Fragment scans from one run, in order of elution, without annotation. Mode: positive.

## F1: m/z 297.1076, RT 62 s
[82.0670, 711];[83.0765, 511];[91.0532, 1748];[95.0838, 444];[97.0677, 985];[110.0353, 452];[119.0513, 1237];[123.0452, 2370];[129.1024, 489];[131.0701, 437];[135.0332, 970];[136.0770, 2651];[137.0796, 1200];[138.0128, 459];[138.0484, 570];[147.0437, 815];[149.0450, 2156];[153.0114, 452];[153.0469, 541];[161.1304, 548];[164.0666, 459];[166.0714, 9999];[167.0544, 2593];[168.0617, 770];[170.0933, 563];[173.0972, 563];[216.1042, 978];[252.1159, 452];[256.9785, 482]

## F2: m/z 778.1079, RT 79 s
[136.0585, 328];[138.0511, 424];[157.0832, 9999];[158.0883, 1421];[163.0607, 764];[168.0650, 742];[191.0693, 345];[200.1288, 368];[204.0867, 1318];[224.0732, 362];[228.1367, 334];[233.1600, 407];[268.0847, 351];[292.1004, 566];[336.1879, 379];[347.1932, 351];[364.1374, 356];[366.1446, 323];[393.1443, 323]

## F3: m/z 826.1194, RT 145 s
[106.0484, 356];[127.0415, 624];[138.0563, 903];[146.0585, 551];[150.0607, 373];[163.0702, 312];[167.0274, 356];[168.0668, 280];[178.0514, 332];[186.0800, 259];[188.0716, 3232];[189.0718, 778];[204.0884, 839];[205.0986, 2467];[206.0945, 470];[254.1500, 247];[274.0911, 936];[284.1322, 255];[292.1026, 823];[317.1726, 276];[366.1395, 1317];[414.0955, 255];[486.1946, 304];[500.1808, 296];[528.1966, 235];[622.0278, 9999];[623.0339, 1535];[624.0312, 417];[640.2643, 231];[695.6608, 231];[823.2981, 259]

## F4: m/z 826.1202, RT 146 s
[118.0662, 472];[144.0795, 265];[146.0616, 419];[166.0497, 273];[168.0600, 684];[169.0637, 278];[170.0587, 322];[173.0956, 300];[181.0932, 265];[186.0756, 503];[188.0060, 260];[188.0701, 4675];[189.0736, 1085];[204.0966, 516];[205.0970, 3635];[206.0973, 688];[214.0798, 265];[251.1028, 282];[252.0697, 357];[274.0888, 375];[292.1067, 560];[338.1474, 300];[366.1320, 657];[397.2422, 300];[399.1563, 251];[621.9055, 335];[622.0259, 9999];[623.0328, 1261];[624.0274, 313]

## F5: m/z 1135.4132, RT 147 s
[121.0180, 379];[167.0331, 417];[168.0668, 1465];[197.0416, 527];[204.0876, 2344];[205.0927, 668];[274.0923, 9999];[275.0967, 687];[291.8417, 405];[292.1013, 8715];[293.1059, 565];[294.1006, 642];[331.1343, 417];[361.1187, 373];[366.1390, 7187];[367.1468, 1509];[397.1557, 533];[453.1537, 475];[454.1331, 405];[528.1683, 546];[657.2380, 4226];[658.2430, 2099];[659.2322, 771];[661.3212, 366];[690.2504, 623];[803.3055, 398];[819.2729, 373];[1019.3459, 430];[1066.9005, 514];[1082.0720, 565]

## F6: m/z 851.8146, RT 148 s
[85.0303, 489];[138.0553, 1656];[140.0357, 520];[163.0593, 990];[167.0129, 514];[167.0311, 660];[168.0647, 1161];[179.0358, 520];[180.0359, 463];[186.0706, 489];[197.0434, 762];[204.0470, 470];[204.0867, 7060];[205.0916, 895];[207.0915, 635];[208.0531, 425];[229.1539, 1123];[256.0778, 476];[274.0242, 406];[274.0935, 9999];[275.0980, 1269];[292.0731, 1078];[292.1037, 5165];[293.1025, 527];[294.1113, 641];[330.0891, 520];[366.1358, 6445];[367.1325, 527];[367.1703, 431];[369.1569, 419];[416.1903, 419];[504.2510, 425];[528.1868, 1047];[657.2332, 1003];[658.2397, 514];[690.2367, 495]

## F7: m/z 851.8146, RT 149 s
[116.0726, 202];[121.0248, 281];[126.0591, 450];[138.0568, 710];[167.0345, 723];[168.0646, 1047];[186.0694, 483];[197.0438, 566];[204.0860, 5634];[205.0917, 430];[214.0717, 220];[215.0560, 460];[229.1394, 273];[229.1647, 225];[230.1519, 212];[232.0837, 437];[256.0795, 579];[265.0906, 212];[274.0916, 9999];[275.0962, 1163];[292.1024, 5302];[293.1018, 817];[366.1385, 3977];[367.1407, 933];[454.1651, 498];[465.6778, 215];[528.1953, 387];[657.2457, 660];[658.2146, 238];[658.2499, 402];[755.2914, 225]

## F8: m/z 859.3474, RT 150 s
[127.0388, 304];[138.0557, 601];[145.0478, 1021];[146.0530, 381];[147.0499, 332];[163.0353, 357];[163.0602, 3918];[168.0651, 1070];[173.0907, 1791];[186.0804, 350];[204.0871, 9999];[205.0886, 343];[206.0848, 483];[274.0855, 798];[274.1395, 518];[275.1005, 567];[292.0961, 1378];[325.1104, 2353];[366.1401, 5136];[367.1334, 643];[368.1414, 315];[431.2269, 336];[454.2106, 437];[501.2671, 773];[502.2657, 311];[528.1958, 1759];[529.1194, 360];[532.2557, 790];[535.2552, 402];[535.7357, 462];[616.2640, 385];[690.2487, 1367];[704.3426, 6689];[705.3420, 2754];[852.2843, 325];[859.3442, 308]

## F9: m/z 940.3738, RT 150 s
[127.0368, 531];[138.0517, 775];[163.0621, 2849];[164.0446, 566];[164.0683, 1263];[168.0644, 1001];[186.0763, 1115];[204.0882, 9999];[205.0867, 1089];[213.1244, 558];[251.9470, 531];[265.1066, 566];[274.1074, 662];[274.1463, 566];[289.0762, 523];[325.1082, 2588];[326.1251, 540];[366.1338, 5019];[367.1377, 940];[501.2596, 819];[509.1541, 653];[528.1804, 1167];[532.2576, 644];[533.2626, 531];[535.2349, 1367];[575.2438, 592];[606.2460, 592];[690.2436, 1428];[697.8189, 714];[704.3419, 3884];[705.3389, 1272];[706.3297, 549];[852.2817, 496];[859.8395, 549];[908.4345, 540];[910.4473, 583]

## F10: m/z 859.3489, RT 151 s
[126.0566, 597];[127.0368, 485];[138.0564, 480];[145.0486, 1293];[163.0603, 6357];[164.0620, 412];[168.0659, 1034];[173.0928, 2092];[174.0910, 280];[186.0764, 596];[204.0868, 9999];[205.0896, 980];[274.1392, 767];[292.0958, 241];[325.1128, 1681];[329.1771, 333];[366.1376, 4714];[367.1416, 859];[431.2122, 644];[454.2206, 1138];[454.7169, 825];[501.2646, 1016];[502.2663, 317];[528.1929, 1629];[529.1993, 374];[532.2601, 1394];[533.2654, 393];[535.2426, 784];[535.7468, 313];[690.2429, 779];[691.2487, 264];[697.2897, 400];[704.3430, 6650];[705.3484, 2406];[706.3413, 440];[852.2941, 611]

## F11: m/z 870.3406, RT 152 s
[127.0450, 657];[145.0506, 2065];[163.0600, 7070];[164.0646, 929];[168.0676, 1079];[173.0933, 4897];[186.0791, 1051];[204.0855, 9999];[205.0899, 1158];[213.1170, 529];[232.1425, 529];[274.0952, 822];[274.1405, 1637];[275.1482, 550];[301.1818, 536];[305.0933, 572];[325.1071, 908];[330.1718, 765];[347.0973, 1359];[366.1367, 3374];[384.1463, 622];[454.2126, 886];[502.2733, 657];[509.1382, 986];[528.1886, 865];[529.2073, 586];[532.2592, 686];[546.2371, 686];[563.2546, 636];[686.3226, 543];[690.2378, 1494];[704.3391, 2323];[705.3527, 1179];[726.3289, 2973];[727.3269, 936];[852.3058, 543]

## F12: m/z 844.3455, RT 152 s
[97.0313, 512];[106.0463, 571];[127.0369, 525];[138.0455, 452];[145.0469, 591];[163.0589, 4816];[168.0632, 1860];[173.0951, 2925];[186.0755, 1003];[204.0886, 9999];[205.0886, 923];[259.0816, 711];[265.0954, 930];[275.1438, 565];[290.1402, 458];[295.1022, 2678];[325.1135, 1083];[329.1442, 419];[341.1386, 458];[361.1110, 465];[366.1444, 5346];[367.1375, 485];[407.1608, 571];[449.6984, 498];[454.2171, 944];[454.7232, 790];[483.2399, 465];[501.2625, 1017];[502.2695, 997];[528.1981, 545];[648.2357, 458];[690.2565, 778];[699.3982, 438];[704.3475, 5234];[705.3405, 1534];[706.3627, 611]

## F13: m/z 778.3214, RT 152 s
[94.0674, 644];[116.0736, 959];[138.0605, 785];[145.0480, 1521];[155.0700, 529];[163.0607, 5908];[168.0639, 1810];[173.0579, 644];[173.0907, 4487];[186.0751, 2223];[187.0530, 537];[204.0854, 9999];[205.0882, 1066];[227.0879, 637];[274.1395, 917];[316.1961, 554];[325.1086, 603];[327.1935, 562];[329.1864, 1446];[366.1367, 5180];[367.1241, 661];[431.2158, 942];[433.2109, 496];[454.2203, 562];[454.7181, 694];[501.2532, 1554];[522.1274, 545];[532.2465, 1521];[534.2686, 644];[584.2965, 545];[690.2284, 545];[690.2659, 579];[704.3432, 2685];[705.3457, 1802];[706.3502, 570];[735.3486, 570]

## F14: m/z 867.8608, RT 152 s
[127.0428, 513];[133.0513, 576];[138.0576, 1814];[145.0497, 2224];[163.0128, 560];[163.0350, 536];[163.0605, 7450];[164.0629, 742];[168.0667, 2390];[173.0900, 4604];[187.0589, 591];[188.1009, 505];[204.0537, 694];[204.0892, 9999];[205.0887, 1088];[237.1254, 552];[243.1181, 536];[274.0921, 1333];[274.1402, 1529];[325.1113, 1885];[347.0957, 923];[366.1387, 3691];[367.1418, 1538];[437.1933, 536];[445.2323, 631];[454.2215, 1056];[501.2737, 1033];[528.1937, 2010];[529.1783, 851];[535.2490, 899];[668.3209, 734];[690.2473, 907];[704.3458, 4653];[705.3458, 1593];[726.3221, 2098];[852.3069, 647]

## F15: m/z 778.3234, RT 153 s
[126.0542, 778];[138.0545, 705];[145.0494, 1432];[146.0518, 206];[163.0592, 3127];[164.0643, 209];[165.0641, 229];[168.0670, 1909];[173.0905, 3459];[174.0947, 375];[186.0760, 691];[204.0866, 9999];[205.0903, 710];[274.1365, 1053];[325.1086, 281];[330.1814, 229];[366.1391, 1791];[367.1449, 371];[431.2156, 579];[454.2187, 447];[454.7195, 223];[501.2669, 948];[528.1944, 430];[532.2635, 1225];[533.2674, 547];[669.3473, 201];[690.2420, 253];[704.3480, 3554];[705.3610, 901];[706.3481, 296]

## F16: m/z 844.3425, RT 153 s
[115.0403, 440];[145.0494, 1539];[163.0595, 5185];[168.0652, 1140];[173.0928, 1683];[175.0645, 329];[186.0801, 840];[187.0832, 289];[204.0845, 9999];[205.0855, 1577];[274.1400, 1905];[295.1061, 1776];[325.1126, 1772];[329.1660, 341];[366.1418, 4438];[367.1504, 562];[431.2091, 503];[437.2113, 318];[454.2289, 551];[454.7189, 603];[455.2202, 289];[457.1596, 341];[501.2613, 429];[528.1926, 1535];[529.1959, 551];[530.1961, 588];[532.2587, 1099];[533.2734, 411];[535.7480, 329];[616.2707, 903];[634.2975, 318];[660.2382, 377];[690.2346, 392];[704.3470, 5034];[705.2942, 489];[705.3414, 1128]

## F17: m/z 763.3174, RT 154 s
[126.0549, 300];[138.0542, 856];[145.0497, 936];[163.0590, 2973];[164.0648, 230];[168.0665, 1388];[173.0931, 3974];[174.0968, 279];[186.0750, 725];[204.0875, 9999];[205.0843, 797];[241.0582, 230];[274.1387, 1037];[295.1010, 541];[314.0683, 225];[324.1448, 416];[325.1160, 686];[329.1746, 212];[366.1393, 2141];[367.1437, 511];[368.1256, 509];[431.2180, 253];[437.2022, 318];[454.2109, 356];[496.2360, 307];[501.2681, 1282];[502.2661, 399];[528.1880, 551];[529.1929, 216];[532.2592, 1211];[533.2636, 346];[584.3027, 307];[690.2474, 276];[704.3473, 4587];[705.3518, 1258];[735.3447, 221]

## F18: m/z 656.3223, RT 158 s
[116.0813, 480];[118.0623, 341];[127.0428, 535];[130.1041, 332];[135.1205, 307];[143.0456, 332];[145.0473, 341];[163.0655, 866];[180.9689, 341];[187.1438, 9999];[188.1453, 1722];[192.0989, 341];[199.1099, 327];[213.1207, 396];[215.1387, 6352];[218.0826, 322];[231.1685, 446];[239.1620, 332];[242.0835, 341];[253.1293, 396];[261.1030, 401];[265.1589, 312];[266.1485, 312];[283.1110, 347];[289.1230, 322];[306.1208, 381];[307.1049, 985];[308.1235, 431];[318.1349, 307];[324.1401, 1272];[332.2249, 931];[334.0867, 322];[337.1547, 332];[378.1998, 312];[410.2229, 317];[596.2994, 322]

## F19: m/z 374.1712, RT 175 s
[78.0367, 962];[87.0782, 685];[104.0494, 971];[107.0522, 666];[111.0425, 842];[130.0524, 1396];[132.0063, 648];[132.0435, 9999];[132.0790, 3025];[132.1034, 990];[133.0518, 1471];[133.0880, 823];[136.0724, 666];[137.0502, 712];[148.0713, 1277];[158.0618, 703];[159.0983, 1017];[164.0671, 685];[168.1008, 814];[174.0582, 1027];[175.1193, 962];[181.0630, 786];[181.0923, 1045];[187.0869, 1249];[187.1413, 925];[192.0693, 879];[195.0101, 4653];[197.0114, 832];[201.0944, 805];[201.1266, 832];[218.0978, 712];[219.1126, 685];[241.1319, 3144];[267.1397, 861];[269.1275, 721];[304.1571, 814]

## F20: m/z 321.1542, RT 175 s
[96.0730, 544];[114.0355, 884];[119.0483, 1394];[120.0474, 517];[128.0528, 925];[130.0552, 496];[133.0944, 571];[135.0435, 510];[136.0823, 788];[147.0433, 5595];[147.0921, 897];[149.0332, 578];[149.0556, 884];[149.1057, 788];[150.1179, 1299];[151.1215, 9999];[152.1238, 1278];[158.0957, 523];[165.1085, 564];[177.1027, 958];[177.1363, 659];[178.1384, 727];[183.1001, 558];[200.0666, 503];[201.0702, 707];[214.0818, 585];[216.0761, 564];[216.1004, 713];[234.1965, 761];[235.1782, 3481];[236.2112, 829];[243.1034, 503];[276.2078, 1584];[277.2110, 523];[278.2191, 2800];[280.2014, 1230]

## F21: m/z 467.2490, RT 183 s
[94.0345, 741];[98.0941, 1059];[110.0728, 712];[113.1103, 866];[128.0676, 1434];[130.0650, 5112];[130.0899, 1492];[134.0980, 1116];[137.1106, 789];[138.0840, 1020];[142.0822, 1858];[146.0937, 731];[149.1101, 731];[155.0754, 702];[155.1193, 5131];[156.0783, 1848];[159.0808, 818];[159.1089, 886];[169.0948, 1001];[172.0606, 876];[173.0922, 837];[174.0952, 779];[177.0557, 1020];[177.0748, 1059];[178.0757, 1232];[181.0533, 2617];[192.1051, 712];[197.1265, 837];[199.1105, 789];[201.1243, 9999];[202.1264, 2252];[239.1139, 856];[285.1289, 924];[292.1237, 876];[449.2342, 712];[467.2523, 2012]

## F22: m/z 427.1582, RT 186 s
[110.0449, 247];[116.0710, 394];[120.0760, 265];[122.0285, 291];[124.0769, 254];[130.0828, 313];[132.1002, 258];[134.0948, 406];[136.0734, 380];[136.1083, 243];[146.0586, 361];[150.0766, 9999];[151.0807, 1061];[174.0608, 324];[177.0064, 251];[177.0518, 1194];[178.0826, 295];[180.1034, 361];[185.1693, 254];[187.1044, 1286];[199.0400, 302];[200.0383, 280];[201.1175, 417];[202.0174, 251];[211.0613, 262];[214.1588, 328];[215.1023, 627];[252.1167, 313];[276.1580, 358];[277.1445, 383];[279.1116, 693];[290.0190, 265];[295.2193, 265];[299.1064, 262];[338.1173, 262];[358.2362, 376]

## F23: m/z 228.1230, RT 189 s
[107.9544, 235];[112.0744, 247];[115.0555, 2081];[116.0586, 839];[130.0719, 239];[132.0788, 446];[139.0497, 235];[141.0603, 283];[142.0678, 842];[144.0780, 267];[147.0468, 235];[153.0647, 239];[154.0681, 494];[156.0808, 360];[168.0709, 964];[177.0656, 255];[181.0471, 255];[181.0677, 340];[182.0844, 575];[183.0909, 9999];[184.0946, 1328];[226.0515, 243]

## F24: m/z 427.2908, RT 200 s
[84.0825, 211];[85.0416, 211];[86.0957, 267];[97.1020, 594];[104.1084, 1540];[110.0726, 286];[120.0842, 218];[125.0006, 970];[125.0937, 293];[145.0269, 511];[148.1120, 204];[162.0661, 229];[166.0672, 272];[177.0540, 476];[184.0726, 9999];[185.0733, 980];[185.1632, 779];[187.0365, 225];[189.1133, 274];[210.0784, 201];[213.0695, 286];[213.1204, 220];[215.1375, 3095];[216.1402, 547];[221.1291, 237];[245.1358, 286];[259.0944, 206];[302.0727, 208];[325.1140, 204];[359.1598, 213]

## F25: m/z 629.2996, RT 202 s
[107.0509, 384];[116.0712, 936];[127.0405, 412];[147.0519, 589];[181.0491, 346];[187.1095, 454];[190.0506, 435];[199.1059, 421];[213.1229, 9999];[214.1264, 1908];[214.1589, 388];[226.1162, 561];[229.1505, 529];[230.1202, 421];[257.1087, 543];[259.0844, 341];[288.2121, 346];[292.1418, 374];[300.1333, 341];[302.1493, 449];[309.1647, 477];[310.1740, 477];[319.1377, 398];[323.2212, 360];[331.1373, 435];[341.1871, 514];[371.1443, 463];[406.2600, 355];[415.2178, 346];[428.1992, 449];[446.2096, 514];[460.2237, 374];[478.1873, 384];[523.2291, 407];[556.2883, 346];[574.2234, 365]

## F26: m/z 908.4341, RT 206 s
[116.0688, 890];[138.0578, 848];[156.0758, 667];[177.0534, 815];[204.0874, 972];[206.0480, 585];[207.0659, 758];[208.0597, 1079];[209.0912, 601];[219.1147, 560];[228.1332, 1046];[245.0735, 535];[246.1109, 552];[246.1445, 931];[247.1433, 543];[286.0997, 865];[300.1402, 560];[325.1136, 535];[385.1755, 1153];[389.1762, 774];[445.1029, 676];[483.1810, 601];[489.2296, 560];[490.2358, 733];[493.2799, 4077];[494.2804, 585];[506.2043, 1326];[506.2581, 9999];[507.2597, 1005];[508.2592, 1359];[518.1760, 568];[548.1597, 576];[591.2570, 535];[808.3057, 543];[905.3776, 543];[908.4276, 2356]

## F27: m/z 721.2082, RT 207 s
[97.0306, 927];[99.0428, 613];[109.0147, 581];[109.0311, 1161];[162.0561, 9999];[163.0595, 2225];[174.0573, 726];[177.0538, 1371];[188.0409, 879];[190.0515, 9530];[191.0529, 2178];[201.1204, 1032];[205.0488, 621];[208.0616, 5175];[209.0652, 1064];[212.1151, 693];[213.1260, 806];[261.0923, 572];[277.1157, 815];[284.1377, 887];[298.0708, 1016];[313.1292, 661];[316.0461, 790];[316.0812, 790];[334.0888, 1854];[335.0908, 984];[352.1015, 1492];[353.0991, 629];[405.1762, 637];[430.1308, 613];[457.1889, 718];[493.2801, 1258];[512.1669, 629];[558.3007, 597];[588.1981, 653];[681.1998, 605]

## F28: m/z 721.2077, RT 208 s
[97.0241, 801];[109.0294, 614];[110.0278, 444];[116.0649, 485];[145.0478, 479];[146.0619, 403];[151.0385, 824];[162.0537, 6816];[163.0539, 684];[170.0930, 409];[174.0544, 409];[177.0589, 444];[181.1341, 473];[190.0474, 9999];[191.0534, 847];[208.0594, 6738];[209.0653, 1233];[214.1886, 497];[227.1813, 415];[233.0632, 462];[262.0741, 485];[262.1017, 409];[288.0974, 427];[298.0700, 567];[316.0795, 1882];[326.0950, 427];[334.0925, 2641];[335.0644, 409];[335.0858, 520];[336.1275, 450];[352.0964, 438];[424.1113, 497];[438.1562, 573];[478.1131, 567];[493.2746, 427];[537.2094, 602]

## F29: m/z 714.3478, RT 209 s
[105.0738, 351];[136.0425, 256];[138.0046, 305];[138.0518, 339];[147.0756, 381];[156.0719, 412];[177.0499, 435];[190.0514, 275];[191.0665, 305];[207.0665, 381];[209.0607, 320];[213.1242, 557];[214.1886, 359];[225.1206, 294];[227.1083, 301];[229.1485, 324];[229.2005, 339];[241.0587, 267];[250.0766, 259];[252.1451, 263];[268.0825, 743];[271.1018, 404];[281.1684, 252];[325.1694, 256];[450.2317, 385];[464.2516, 336];[465.2538, 305];[487.2224, 267];[492.7015, 263];[493.2781, 9999];[494.2823, 3257];[495.2871, 1091];[538.7939, 271];[543.2454, 316];[666.7145, 263];[694.3708, 267]

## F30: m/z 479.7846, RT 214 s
[116.0674, 646];[120.0770, 962];[131.0422, 446];[136.0765, 548];[144.0511, 455];[149.0607, 841];[153.0557, 493];[153.0927, 2147];[162.0641, 437];[175.1206, 720];[177.0532, 1700];[178.0543, 1115];[181.0837, 1575];[185.1643, 1101];[187.1461, 6757];[188.1263, 478];[201.1209, 442];[209.0808, 9999];[210.0851, 2230];[211.1070, 901];[213.1534, 818];[215.1410, 2685];[239.1311, 586];[261.1783, 497];[278.1563, 465];[283.1088, 548];[300.1613, 455];[319.1604, 474];[328.1753, 548];[333.2186, 925];[334.1447, 455];[396.2143, 679];[397.1996, 507];[425.2123, 883];[430.2305, 451];[444.2091, 627]

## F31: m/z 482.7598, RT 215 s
[149.0579, 1505];[156.0755, 375];[160.0434, 682];[175.1130, 359];[176.0916, 301];[177.0552, 2429];[178.0591, 447];[181.0832, 986];[184.0710, 657];[185.0970, 359];[187.1436, 9999];[188.1461, 701];[204.1002, 820];[209.0806, 4941];[210.0844, 975];[215.1090, 403];[215.1402, 5424];[216.1453, 414];[220.0914, 334];[221.0902, 398];[223.1115, 433];[229.1544, 378];[251.1016, 447];[258.1127, 306];[265.1178, 298];[283.1157, 304];[292.2036, 378];[300.1158, 428];[308.1952, 1011];[322.2126, 583];[328.2295, 384];[366.1736, 320];[373.1903, 428];[396.1986, 378];[425.2177, 1800];[426.1721, 317]

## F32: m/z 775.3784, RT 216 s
[147.1147, 740];[157.0831, 746];[160.0096, 641];[160.0414, 6210];[161.0432, 1077];[162.0389, 684];[185.1524, 746];[186.0861, 616];[186.1212, 5263];[192.0837, 1089];[214.0911, 840];[214.1174, 9999];[215.1198, 1145];[218.1466, 604];[263.1395, 1207];[327.2058, 4616];[350.1177, 4860];[351.1100, 803];[353.1134, 734];[420.2142, 1052];[421.2095, 641];[423.1948, 834];[427.2150, 604];[456.1958, 734];[456.2495, 1830];[470.2230, 1033];[471.1718, 610];[471.2306, 660];[513.2653, 884];[585.2863, 666];[586.2914, 1157];[718.3329, 759];[753.3488, 865];[772.3610, 821];[773.3532, 566];[775.3677, 1257]

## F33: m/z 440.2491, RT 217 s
[116.0703, 1561];[117.0741, 353];[145.0295, 490];[147.0433, 9120];[148.0484, 872];[155.1179, 323];[159.0959, 387];[175.0759, 331];[177.0519, 693];[184.0717, 559];[197.1288, 395];[201.0529, 551];[204.1022, 718];[205.1365, 684];[206.1175, 9921];[207.0672, 387];[207.1193, 870];[213.1226, 929];[215.1400, 517];[218.1153, 1039];[223.1428, 1330];[229.1547, 517];[237.1243, 319];[275.1767, 466];[276.2054, 727];[277.1893, 3093];[278.1899, 792];[292.2037, 865];[294.2173, 9999];[295.2192, 1499];[323.0966, 547];[422.1507, 514];[422.2466, 421];[423.2298, 593];[438.2452, 551];[440.2556, 4023]

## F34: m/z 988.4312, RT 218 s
[160.0417, 1836];[162.0588, 959];[177.0554, 931];[190.0516, 740];[191.0584, 705];[204.0836, 1007];[263.1407, 4980];[293.1442, 746];[295.1523, 746];[323.1523, 2458];[331.1795, 795];[336.1108, 644];[341.1735, 1739];[349.1952, 691];[350.0988, 651];[350.1189, 691];[359.1725, 1603];[377.1836, 918];[440.2135, 938];[470.2209, 1383];[477.2711, 1130];[488.2519, 1363];[506.2494, 1158];[507.2422, 678];[523.2438, 835];[524.2496, 1815];[555.2774, 2951];[556.2823, 1246];[585.2901, 4492];[586.2840, 2048];[603.3086, 1048];[621.3137, 7182];[622.3206, 2939];[639.3205, 9999];[640.3345, 1925];[866.3240, 657]

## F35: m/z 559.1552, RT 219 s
[136.0772, 265];[146.0593, 630];[162.0552, 9999];[163.0570, 1645];[164.0596, 235];[177.0558, 411];[190.0495, 3305];[191.0521, 440];[208.0614, 1477];[209.0657, 467];[213.1229, 295];[213.1599, 222];[229.1506, 259];[269.1480, 312];[270.0773, 310];[279.1375, 204];[362.2127, 216]

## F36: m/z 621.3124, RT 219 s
[116.0694, 480];[120.0812, 842];[177.0533, 1693];[207.0648, 641];[213.1259, 459];[218.1009, 515];[220.1171, 1860];[221.1236, 818];[251.1371, 677];[261.1594, 630];[263.1386, 3506];[265.1535, 1363];[268.0782, 518];[279.1335, 1416];[281.1524, 633];[291.9395, 553];[292.9247, 550];[293.1528, 707];[295.1653, 2732];[323.1609, 907];[331.1908, 465];[331.9523, 1210];[333.2002, 659];[359.1734, 495];[373.9608, 553];[393.9699, 2707];[413.9771, 1227];[415.9695, 1163];[440.2253, 757];[455.9858, 1651];[457.9836, 845];[475.9922, 2622];[477.9881, 3396];[540.0077, 9999];[541.0096, 1242];[558.0149, 3371]

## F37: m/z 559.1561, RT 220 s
[86.0921, 408];[110.0735, 891];[126.0218, 388];[132.0982, 446];[136.0759, 403];[143.1177, 498];[146.0549, 450];[148.0455, 403];[155.0885, 621];[157.0952, 398];[160.0776, 640];[161.0921, 412];[162.0546, 9999];[163.0594, 1256];[175.1172, 588];[177.0485, 1042];[185.1642, 730];[190.0497, 4099];[191.0525, 431];[199.0623, 393];[208.0619, 1535];[209.0688, 436];[213.1212, 644];[217.0868, 398];[218.0838, 412];[221.1324, 820];[226.0766, 460];[235.1451, 507];[251.1512, 559];[269.0828, 393];[269.1488, 1166];[279.1359, 962];[297.1477, 417];[313.1524, 483];[377.2823, 512];[397.3083, 408]

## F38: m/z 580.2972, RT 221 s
[116.0723, 2522];[127.0422, 879];[147.1111, 1359];[159.0817, 1665];[162.0538, 895];[176.0932, 4863];[185.1343, 911];[187.0732, 3000];[190.0500, 1280];[198.0850, 911];[208.0645, 1029];[213.1213, 942];[215.1363, 1359];[217.1189, 1367];[260.1940, 1516];[261.1747, 903];[263.1376, 9677];[289.1736, 9999];[299.1594, 1335];[300.1322, 1390];[300.1557, 1697];[317.1721, 8461];[318.1738, 1438];[323.1573, 1681];[337.1785, 982];[363.1652, 1367];[374.1903, 942];[383.1754, 1319];[413.1648, 950];[417.2037, 1013];[421.2398, 1413];[446.2377, 919];[462.2454, 887];[464.2288, 3361];[465.2368, 1815];[580.2903, 1861]

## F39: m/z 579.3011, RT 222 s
[116.0695, 1066];[120.0656, 476];[120.0814, 1153];[136.0711, 454];[147.0411, 721];[147.1073, 454];[158.0840, 471];[159.0512, 446];[159.0796, 773];[159.0932, 817];[160.0784, 546];[162.0555, 900];[176.0917, 9999];[177.0909, 756];[185.0748, 476];[186.0731, 629];[187.0688, 973];[199.1102, 611];[203.1003, 760];[212.1015, 467];[214.1005, 690];[228.1005, 528];[235.1141, 546];[235.1463, 480];[251.1172, 502];[256.0775, 441];[263.1398, 1664];[264.1376, 795];[279.1633, 489];[284.1249, 668];[289.1729, 4804];[290.1795, 1188];[317.1672, 2973];[318.1668, 480];[328.1961, 446];[365.1643, 572]

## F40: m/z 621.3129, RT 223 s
[116.0696, 930];[120.0843, 1041];[162.0544, 568];[177.0522, 2355];[187.1056, 1686];[187.1441, 801];[207.0594, 554];[215.1406, 915];[218.0978, 864];[263.1407, 1771];[265.1553, 1421];[267.1747, 1232];[291.9400, 797];[295.1686, 1616];[296.1642, 590];[313.1759, 1041];[323.1552, 841];[331.9519, 1435];[333.9502, 742];[341.1718, 701];[351.9615, 1291];[353.9498, 985];[373.9671, 1077];[393.9698, 2534];[395.9649, 565];[413.9794, 1612];[415.9687, 1952];[455.9868, 2398];[457.9848, 1118];[475.9926, 2995];[477.9877, 3974];[478.9852, 1103];[539.9092, 568];[540.0066, 9999];[541.0009, 2103];[558.0176, 4055]

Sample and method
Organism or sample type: Mus musculus
MS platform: maXis
Preparation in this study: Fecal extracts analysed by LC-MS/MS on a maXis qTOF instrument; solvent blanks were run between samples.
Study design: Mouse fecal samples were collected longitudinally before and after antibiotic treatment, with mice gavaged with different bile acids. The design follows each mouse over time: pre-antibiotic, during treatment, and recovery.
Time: 24 hours
Method: maXis qTOF, LC-MS/MS
Treatment: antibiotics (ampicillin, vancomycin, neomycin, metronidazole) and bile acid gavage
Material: feces
Project: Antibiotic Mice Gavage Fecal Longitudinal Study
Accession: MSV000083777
